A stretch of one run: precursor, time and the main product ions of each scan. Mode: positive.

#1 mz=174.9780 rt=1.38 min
97.9928 25
99.9858 5
100.0747 9
104.9253 5
106.9978 32
107.9977 12
108.9885 7
113.9475 5
116.0033 100
117.0005 6
125.0074 10
125.0780 6
125.9661 5
129.9851 5
133.0276 5
134.9745 7
137.0007 24
137.9963 11
138.0932 5
138.9483 6
138.9975 7
146.0047 34
147.0020 6
148.0018 8
154.9386 5
155.0105 6
158.0004 5
159.0108 6

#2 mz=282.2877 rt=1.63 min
111.1163 51
124.1145 49
135.0440 49
146.0038 69
150.0161 43
156.1352 46
160.1147 43
165.1632 52
171.1561 57
175.9835 54
198.9430 54
203.0997 47
205.0701 61
207.0938 40
226.0246 48
229.2166 53
238.9208 49
241.0422 61
243.8904 45
244.1111 49
265.8938 58
280.0760 47
280.1907 100

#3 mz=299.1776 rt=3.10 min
111.0805 50
123.0082 32
135.0485 40
140.9851 39
143.0844 34
149.0908 33
151.0269 35
153.9838 34
159.0460 37
161.0932 38
170.0226 34
174.9472 37
175.0394 100
177.1683 35
183.0661 33
191.1131 46
205.0814 33
218.9647 33
219.0958 42
220.1089 33
257.2412 50
266.0852 44
272.2863 34
281.0426 37
283.0114 34
284.8661 43
296.9862 37
297.1368 33

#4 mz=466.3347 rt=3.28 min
185.1308 3
199.1476 4
209.1328 6
211.1497 3
213.1623 4
227.1410 5
227.1768 3
237.1642 2
319.2411 5
320.2421 3
337.2507 18
338.2537 3
412.2842 100
413.2855 34
414.2899 7
430.2954 80
431.2967 13
432.2992 4
448.3053 18
449.3063 7

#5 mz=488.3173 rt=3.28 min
143.0773 34
173.1355 30
206.0660 34
267.9260 43
274.0958 37
296.0940 34
306.1617 81
309.1676 34
326.1115 32
326.8812 35
337.2467 29
339.1537 29
348.6951 38
385.1434 31
410.1367 31
412.2748 29
412.3163 30
413.2629 79
414.2690 41
431.2922 66
433.1775 33
444.3142 26
449.2434 34
453.2552 39
470.2798 67
471.2761 100

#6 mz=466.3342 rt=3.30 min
108.0947 2
114.0526 2
143.0842 3
157.0976 2
158.0799 3
159.1151 5
161.1302 2
171.1194 2
183.1139 3
197.1270 2
199.1515 3
209.1304 6
213.1613 3
227.1411 4
263.1744 3
280.2121 3
319.2368 9
320.2467 3
337.2504 18
338.2503 3
412.2824 100
413.2855 32
414.2883 8
430.2926 89
431.2983 22
432.3010 2
448.3028 21
449.3067 6

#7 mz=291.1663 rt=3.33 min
101.0013 23
134.9727 21
135.1201 21
137.8196 20
150.0939 23
159.1287 24
162.0342 24
172.1259 27
179.1393 27
180.9688 20
193.0411 24
201.1666 23
203.0511 25
211.9848 20
219.0175 20
224.0625 20
242.9429 20
246.1266 31
250.9339 20
251.0348 22
251.1042 20
252.2260 44
254.0840 20
268.9105 22
273.1391 25
273.2127 20
277.0559 22
289.1366 100

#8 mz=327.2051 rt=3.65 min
107.9622 51
109.1049 47
153.0886 48
166.9945 48
171.1560 54
174.9841 60
179.0676 46
185.0102 53
194.9125 49
195.1293 53
197.0105 45
217.1219 49
243.0486 46
247.1305 47
249.1465 64
251.1707 54
256.1156 47
268.2650 53
284.1980 52
285.2795 54
287.1517 100
289.1349 67
293.0775 49
302.8136 55
308.1640 59
309.1781 70
325.1143 61
325.1516 93

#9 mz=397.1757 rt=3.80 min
154.9784 59
157.1042 76
158.9557 57
187.1498 65
195.1294 62
233.0717 57
237.1092 68
240.9866 66
250.0648 62
252.0959 73
259.1251 60
259.2148 59
284.1244 69
285.1284 73
287.3104 65
289.0742 63
298.8335 66
309.0908 66
311.1342 69
314.1467 59
315.1207 60
319.2258 66
321.9807 63
327.9762 63
356.2133 62
367.9041 62
391.1313 69
395.1504 100

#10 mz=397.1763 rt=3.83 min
145.0696 62
149.0594 55
189.0960 53
201.1240 56
257.1485 56
267.0371 55
269.1423 62
287.1346 62
310.0849 71
315.2125 63
316.1532 58
317.1697 70
318.1097 62
320.0794 60
320.9310 75
321.2271 75
327.1616 73
328.1944 55
329.1194 63
331.1772 60
332.0035 58
334.1139 100
354.2434 62
356.9833 73
358.2480 59
364.8482 55
381.1458 53
395.1971 86

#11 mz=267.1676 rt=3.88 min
51.9392 7
107.0863 15
115.0527 8
121.1168 8
123.0423 8
123.1143 8
127.0780 8
133.1012 8
145.1022 12
147.1167 8
149.0950 7
151.0770 12
163.0708 12
163.1448 15
173.1304 26
175.1102 7
177.0898 17
182.0922 7
187.1485 13
191.1445 15
193.0880 12
195.1043 12
205.1564 25
221.1449 9
231.1355 22
233.1514 100
249.1433 12
251.1639 29

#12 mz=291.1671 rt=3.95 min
101.0013 10
106.0639 7
124.1165 9
131.0857 10
141.0488 8
145.0983 8
156.0305 10
160.1320 8
170.0354 10
172.1050 8
186.1027 8
194.0712 10
196.1647 8
196.9181 8
205.1525 10
223.0893 9
233.0501 7
233.1200 8
234.1513 8
237.0781 8
244.1356 8
245.1193 9
247.1615 16
259.1567 10
272.1212 8
273.1433 8
289.1389 100
289.2058 12

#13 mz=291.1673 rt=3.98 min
72.9902 10
100.0792 7
105.0579 14
110.9713 7
135.1154 7
137.0961 14
144.1026 8
168.0118 7
193.1296 7
202.0653 9
206.0000 8
209.0623 9
228.0334 9
229.1951 8
229.9792 8
231.1337 9
234.9865 8
236.1320 9
241.0757 7
243.9023 8
249.1458 7
252.9209 8
271.1224 7
273.1275 7
273.2163 8
274.1481 9
289.1399 100
289.2056 7

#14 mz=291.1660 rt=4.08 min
63.0649 19
101.0004 21
105.0824 24
133.1033 22
139.1125 20
177.1284 19
181.0674 25
187.1060 22
200.9946 21
211.9792 19
213.1021 19
213.1747 27
214.9044 21
227.1748 19
230.9684 21
231.1333 19
247.0553 22
249.0364 23
259.0768 22
263.1420 21
269.0575 23
271.1445 21
273.1497 54
274.1450 21
280.1323 25
283.0682 26
289.1389 100
289.1802 38

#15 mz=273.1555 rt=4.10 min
91.0517 37
109.0612 43
122.0959 35
137.0831 34
138.9998 37
140.1450 31
144.0860 31
148.9452 29
158.0460 30
164.0293 33
178.1179 30
194.1138 31
194.9930 38
197.0943 33
197.1525 34
206.0573 30
211.1570 38
220.2092 31
227.8173 31
233.1049 31
235.1274 30
237.1763 35
239.0745 34
243.0795 36
252.9571 38
255.1735 30
268.0334 31
271.1288 100

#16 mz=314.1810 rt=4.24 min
135.0462 9
158.9632 8
203.1365 7
215.9826 8
237.1063 7
242.0908 8
242.2394 8
249.1880 6
271.1290 5
273.1439 100
274.1492 30
291.1589 7

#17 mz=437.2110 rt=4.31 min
121.0949 62
132.9884 50
167.9575 68
210.0648 53
222.9227 81
231.1365 65
233.0772 67
240.8840 57
281.1556 67
281.9103 71
287.9544 53
294.1418 61
296.1277 51
303.1248 60
305.9069 60
312.9159 60
353.2003 69
357.2021 100
358.2062 53
359.2089 51
373.1135 56
388.1233 57
408.0868 51
414.9669 58
419.1576 69
419.2357 57
435.1839 69
435.2295 89

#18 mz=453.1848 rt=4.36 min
95.0448 77
291.0328 73
291.1517 77
307.1092 100
315.9053 85
317.8824 75
339.1304 90
343.2377 83
347.1798 85
356.8929 85
364.8556 94
370.1669 83
376.2459 90
401.2684 75
406.1834 77
411.0113 79
451.2054 63

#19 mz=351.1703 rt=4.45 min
107.9584 3
206.8898 3
234.9351 4
252.9974 4
263.0907 3
271.9320 4
272.7466 3
273.1447 100
274.1511 12
275.1270 4
276.1627 3
285.1352 4
291.1559 10
293.1255 3
293.1936 4
299.1123 4
311.1378 3
324.9124 3
348.9407 4
349.1915 4

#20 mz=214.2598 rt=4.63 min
107.0812 26
111.0806 27
113.9624 26
123.1186 34
125.0920 32
133.0805 27
135.0505 100
137.0963 28
148.0770 29
151.0686 24
151.1102 27
158.0711 31
166.9791 27
173.1250 24
175.1105 26
181.1136 25
183.9127 30
184.0288 28
188.0220 27
190.9811 26
194.9875 25
195.1349 27
195.1682 26
197.0189 53
197.1447 29
203.1280 32
207.0329 28
211.2121 33

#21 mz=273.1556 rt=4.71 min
100.9995 72
109.0641 89
121.0975 72
135.0741 72
140.1452 96
147.1156 70
152.8746 94
153.0912 85
168.0896 83
179.0544 72
195.0961 72
195.9310 70
205.1529 81
213.9575 77
228.2264 72
230.2450 75
231.0374 72
231.1323 87
231.2189 74
234.9534 70
235.1335 72
236.0225 75
240.0205 91
253.2128 81
254.0211 75
258.1553 100
271.0532 87
271.2629 100

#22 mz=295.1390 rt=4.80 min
140.1473 45
145.0984 41
151.0171 46
160.1321 49
166.0903 49
188.0738 47
193.0772 49
193.0993 45
215.0270 40
215.1554 63
215.9854 41
216.1404 54
219.1295 41
233.1566 39
244.1233 39
249.0992 40
249.1382 53
251.1986 42
251.9408 41
253.1554 57
256.1346 42
257.1671 40
257.2579 41
265.1768 68
280.2290 43
281.0959 100
293.1262 42
293.1753 45

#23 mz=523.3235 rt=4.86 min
82.0193 2
233.1535 2
242.9988 2
265.1508 3
270.9544 2
273.1453 100
273.2066 3
274.1475 23
275.1475 6
291.1546 24
292.1560 10
292.2091 2
293.1591 2
314.1685 3
345.1397 2
364.1908 2
395.1719 2

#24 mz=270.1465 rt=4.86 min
107.0831 30
110.1280 55
156.0903 41
159.0809 25
171.0778 41
171.1064 32
173.1249 44
177.0866 34
187.1033 30
189.1535 30
215.1438 52
225.0946 34
231.1429 30
233.1491 100
234.1591 39
239.9954 48
244.1046 51
256.3098 36
259.0895 41
268.2712 32

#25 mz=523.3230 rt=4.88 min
133.1010 5
164.9174 4
201.0847 4
215.1452 4
216.1451 5
229.9158 4
233.1522 9
234.1543 3
269.3121 7
271.1279 4
273.0617 5
273.1447 100
273.2163 5
273.9415 4
274.1487 23
275.1494 7
291.1563 38
292.1555 4
293.1703 3
296.1347 4
314.1709 3
359.2431 4
370.6573 4
382.7249 4
386.7030 4
399.1820 4
448.2393 4
521.3329 5

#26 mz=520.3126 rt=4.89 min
206.9266 5
228.1206 4
233.1501 4
263.1329 5
271.1640 4
273.1439 100
273.8549 4
274.1487 24
289.1075 4
290.3000 4
291.1579 30
295.1389 6
314.1602 4
328.0549 5
344.0828 6
345.6722 5
395.2192 5
398.2044 4
432.8000 4
446.3325 4
490.0198 5

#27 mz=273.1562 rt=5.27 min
65.9276 54
93.0721 71
107.0563 58
119.0819 57
123.0059 75
123.1152 45
139.1054 58
142.1169 65
146.0902 60
152.9506 74
153.9862 60
155.0674 77
173.0934 62
187.1411 60
193.0190 91
193.0843 57
197.0229 72
199.1111 57
209.1141 58
230.1000 75
235.1241 42
237.1793 63
241.9883 65
243.2066 60
253.0476 63
254.1570 55
271.2433 100

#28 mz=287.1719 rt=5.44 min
109.0987 51
111.0827 41
123.1208 47
125.0586 47
128.9841 59
145.0695 48
147.1146 100
152.9458 47
157.1191 53
173.1015 41
175.0526 50
177.1683 72
199.0693 44
205.0986 47
208.1226 40
215.1906 44
225.1605 41
231.1189 48
257.0562 49
269.1786 50
270.2115 47
285.1451 60
285.2788 76

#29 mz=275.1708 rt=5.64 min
97.0993 13
105.0682 16
105.0865 24
121.1412 14
133.0598 14
147.1122 14
154.1766 20
165.0532 13
173.0941 15
188.0357 16
195.0626 12
203.0996 13
214.0129 12
215.1731 16
216.9431 15
231.9366 16
235.1730 15
255.1801 15
257.1903 12
264.0470 13
273.1443 100
273.1883 12

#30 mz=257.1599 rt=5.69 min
103.9206 43
122.9574 51
127.0743 38
134.9629 52
135.1202 48
160.0365 47
163.0722 53
169.0921 41
174.0060 69
178.9424 62
179.1767 48
181.1215 48
184.9777 53
185.8097 38
191.1186 62
207.1738 58
208.1713 48
213.1806 42
215.1379 100
220.1472 47
221.9402 53
227.0999 43
235.0020 38
236.9435 45
237.1672 40
239.1053 53
239.1545 52
243.1665 46

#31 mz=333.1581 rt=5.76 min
130.0441 7
130.0736 7
149.0934 5
167.1385 5
201.1300 5
204.1304 6
231.1338 7
235.1654 6
256.0645 6
257.1484 100
257.2443 5
258.1543 29
258.2796 5
260.0226 5
263.1456 5
275.1589 9
290.1508 7
331.1816 6

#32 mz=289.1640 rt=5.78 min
80.0074 45
105.0660 32
122.0540 38
137.1008 47
147.1095 33
159.0533 45
163.1483 31
168.0608 46
173.0043 38
176.1522 31
179.1019 37
185.1345 33
187.1440 34
193.1185 33
201.1327 31
215.0531 37
220.9332 41
235.0322 38
236.0770 31
248.9953 33
251.1514 49
258.1323 38
268.1407 43
271.1508 47
279.1536 33
284.0600 33
287.1544 77
287.3090 100

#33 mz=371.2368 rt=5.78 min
95.0856 10
123.1187 8
135.0498 17
136.0541 7
151.0023 22
165.0171 14
184.0474 9
194.1349 11
203.0737 15
209.0996 9
231.1064 8
240.1279 10
247.0300 8
247.1301 8
257.1486 100
258.1493 23
260.1573 9
263.1447 33
264.2698 9
265.1441 10
272.1564 19
273.1527 13
287.0905 8
291.1241 12
306.8477 8
307.7514 8
350.7157 8
369.1959 8

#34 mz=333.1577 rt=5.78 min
165.0683 5
211.0729 3
227.7870 4
232.1424 3
235.1591 3
241.0726 3
249.8504 3
257.1496 100
258.1515 22
267.1476 4
275.1677 8
289.1563 4
290.1541 3
291.1279 3
293.1487 3
297.0807 3
299.0394 4
317.1710 3
331.1925 4

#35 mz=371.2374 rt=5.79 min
123.1187 19
133.1036 18
134.1089 16
135.0515 41
138.1566 15
166.0626 15
169.0149 16
176.1515 16
190.0747 17
191.1794 17
203.0769 16
204.0824 15
222.1098 18
254.1389 15
257.1500 100
257.2096 15
260.1675 18
263.0456 16
263.1468 18
264.1281 15
272.1531 58
291.2475 22
307.1867 16
309.1309 22
313.1352 17
352.2166 16
355.0724 16
369.2347 15

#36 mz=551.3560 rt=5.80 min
188.0386 2
217.1573 2
245.0887 2
250.1468 2
257.1490 10
258.1510 3
271.1271 9
317.1718 100
317.2376 2
318.1737 20
319.1208 3
319.1759 5
335.1859 2
337.1284 4
337.2945 2
355.1372 2
549.2906 2

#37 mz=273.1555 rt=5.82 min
121.1150 18
134.0559 15
137.1315 15
151.0066 16
155.0726 14
161.0277 15
169.0134 16
173.0937 20
176.0628 14
185.0672 14
185.8560 16
186.9157 15
194.0762 15
203.0770 26
209.0771 13
212.0896 15
214.1205 15
215.1003 14
216.1349 17
242.1188 14
253.0829 15
254.1405 26
257.1513 25
262.1617 14
263.1460 100
271.1393 26
271.2334 14
271.3153 16

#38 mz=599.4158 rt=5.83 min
218.0733 5
257.1487 29
257.8899 5
258.1510 8
288.9287 4
289.1148 6
306.1723 5
317.1754 5
328.9105 5
336.1257 4
344.8629 5
352.2127 4
353.0836 4
355.1811 4
359.2438 4
365.1644 5
365.2281 100
365.2861 4
366.2319 11
368.1867 4
372.1501 5
396.8916 4
405.1582 3
457.3079 4
483.0097 5
516.9667 5
596.3243 4
596.8931 5

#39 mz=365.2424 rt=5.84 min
52.9034 59
107.0770 65
120.0809 90
135.0481 81
136.9891 58
158.9682 70
163.1535 94
167.1230 65
177.0860 64
177.1284 58
208.0564 59
211.1107 59
216.0787 87
226.9624 70
255.1703 61
263.1484 62
287.1523 70
300.1834 68
300.8770 59
302.9312 77
316.8508 61
325.0375 72
331.1591 70
337.1624 59
341.1872 61
345.2062 81
362.2297 100
363.2423 94

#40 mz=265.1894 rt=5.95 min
91.0593 6
93.0664 5
95.0835 5
105.0702 6
121.0628 5
121.0974 5
123.1142 5
133.0644 5
135.0794 6
144.0909 7
145.1026 6
149.0950 7
155.0824 5
159.0794 10
161.1286 6
162.1063 5
165.0250 5
169.0896 6
171.1162 5
173.1259 9
174.0964 9
187.1061 7
189.1657 6
205.1575 19
215.1411 10
216.1493 8
233.1513 100
234.1551 20

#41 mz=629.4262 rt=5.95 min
74.9486 8
140.9591 7
212.1677 6
218.9235 7
220.9365 8
226.9570 8
243.1510 7
243.9369 7
286.1003 8
287.1590 100
288.1602 28
289.1642 8
289.2287 10
305.1630 6
362.2694 4
363.1739 8
365.2326 8
378.2296 6
397.1587 7
424.9033 6
457.1030 7
534.7709 6
535.7425 6
543.3801 8
549.0552 6
569.3307 8
592.7907 6
598.7468 6

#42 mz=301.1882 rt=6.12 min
140.1381 21
155.9638 18
157.0968 22
170.9922 24
174.0693 20
175.1450 21
185.0294 20
185.0835 27
186.9049 18
192.0997 18
196.0007 19
212.1563 18
213.1257 27
213.1629 24
235.2343 20
240.1439 23
244.7896 19
249.0965 24
257.1426 22
258.1541 37
258.2752 20
259.0451 21
267.0864 27
271.0925 30
282.2772 36
285.1856 22
299.1620 100
299.6703 23

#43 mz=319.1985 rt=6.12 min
108.0887 23
122.0961 23
133.1013 32
151.0271 29
153.0912 28
172.1262 25
190.1351 23
191.0694 26
204.9420 23
215.0157 25
233.1539 23
235.1854 28
237.0541 24
239.0860 24
240.1377 23
242.2830 100
243.3065 28
257.0468 25
257.1522 23
257.8996 30
258.1536 29
259.1748 29
269.2213 24
283.0887 28
302.2324 31
303.2020 26
317.1645 65
317.2110 48

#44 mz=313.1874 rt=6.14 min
119.0169 17
141.9558 17
179.1476 16
184.9535 15
188.0795 20
191.1821 17
196.0898 20
208.1715 16
209.1288 15
221.1053 17
229.1581 24
233.1544 18
235.1334 16
237.9865 15
248.8985 17
250.1309 15
252.9056 15
253.9448 15
255.1547 18
257.1520 21
265.1609 17
270.2803 17
273.1436 100
274.1417 29
291.1518 72
292.1665 25
295.1599 22
311.1333 17

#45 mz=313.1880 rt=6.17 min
70.9455 27
107.9666 22
212.1996 23
213.1139 23
214.0330 36
220.1739 23
222.1185 24
226.9110 27
226.9470 23
235.1283 44
238.1860 28
243.1324 25
249.1182 37
257.1391 40
257.2636 35
267.0666 26
268.1704 23
271.2004 23
272.2963 31
273.1426 100
273.8750 25
291.1555 25
293.0435 30
295.2452 24
302.2494 35
303.1774 24
311.1024 23
311.1937 27

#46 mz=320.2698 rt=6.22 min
109.1011 55
120.0833 55
121.1019 57
122.1005 60
128.9978 54
133.0990 58
151.1127 57
161.1288 66
163.1458 100
164.1544 55
187.1145 64
189.1647 60
190.9675 57
191.0171 57
196.1149 58
198.0653 67
201.1586 63
230.0522 60
242.2807 76
245.1105 57
252.0391 64
267.1579 58
269.0808 94
271.2170 60
276.2421 70
279.0146 61
283.2093 60
318.1884 76

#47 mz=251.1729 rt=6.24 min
91.0537 9
93.0704 15
107.0857 10
137.0553 13
137.1332 10
141.0536 32
147.1145 13
151.1494 15
155.0689 73
157.0843 14
167.0682 36
168.0708 9
169.0832 11
171.1035 21
173.1306 22
181.0868 12
183.1016 14
186.0922 10
187.1473 13
191.1414 11
191.9176 10
195.0990 18
203.1423 11
205.1548 23
215.1003 10
215.1442 16
233.1530 100
234.1555 22

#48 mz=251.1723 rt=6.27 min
91.0517 13
105.0661 15
109.0980 14
111.0402 14
127.0406 12
137.1292 14
141.0550 28
149.0924 13
149.1304 18
155.0681 100
157.0826 13
159.0751 14
159.1158 13
163.1472 12
167.0675 62
169.0876 18
171.1006 46
173.1287 20
175.1478 12
177.0863 14
181.0838 21
187.1458 13
191.1416 16
195.0991 34
197.1307 12
205.1568 21
215.1398 21
233.1519 67

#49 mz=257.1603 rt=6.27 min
96.9953 73
145.0170 58
165.8776 80
165.8981 55
188.9758 55
190.1596 100
191.1655 58
193.9855 62
201.1630 52
202.8869 58
209.1374 80
237.1091 55
238.8808 66
240.2626 45
253.1936 67
254.1287 61
255.2118 58

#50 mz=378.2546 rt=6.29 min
111.0783 19
145.9411 19
159.0860 19
168.0144 21
183.1225 26
203.1419 19
205.1525 33
222.9229 18
224.1400 18
229.1288 25
279.1670 19
296.1793 19
301.1786 92
303.1472 19
307.1024 17
313.0711 28
315.1973 25
323.2242 28
325.1306 27
336.1977 19
345.2431 21
346.2164 20
348.0929 19
359.1225 18
360.2079 19
361.2337 29
375.2173 28
376.2203 100

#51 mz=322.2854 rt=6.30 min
97.9916 23
110.0612 32
112.0496 28
114.0494 32
125.1289 20
162.1305 25
163.1477 89
166.1250 32
184.1295 100
185.1323 28
198.1462 30
222.1949 41
233.0926 31
236.1917 22
236.9127 30
242.2794 23
252.1903 26
263.1677 26
283.1953 26
320.2538 37

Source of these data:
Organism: Cyanobacteria
MS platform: maXis
Preparation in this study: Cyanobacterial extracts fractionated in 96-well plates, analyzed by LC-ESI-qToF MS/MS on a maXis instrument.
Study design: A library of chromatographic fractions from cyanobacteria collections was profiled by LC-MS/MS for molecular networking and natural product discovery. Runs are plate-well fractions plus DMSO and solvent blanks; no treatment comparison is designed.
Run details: method: LC-ESI-qToF MS/MS, maXis
Study: Cyanobacteria
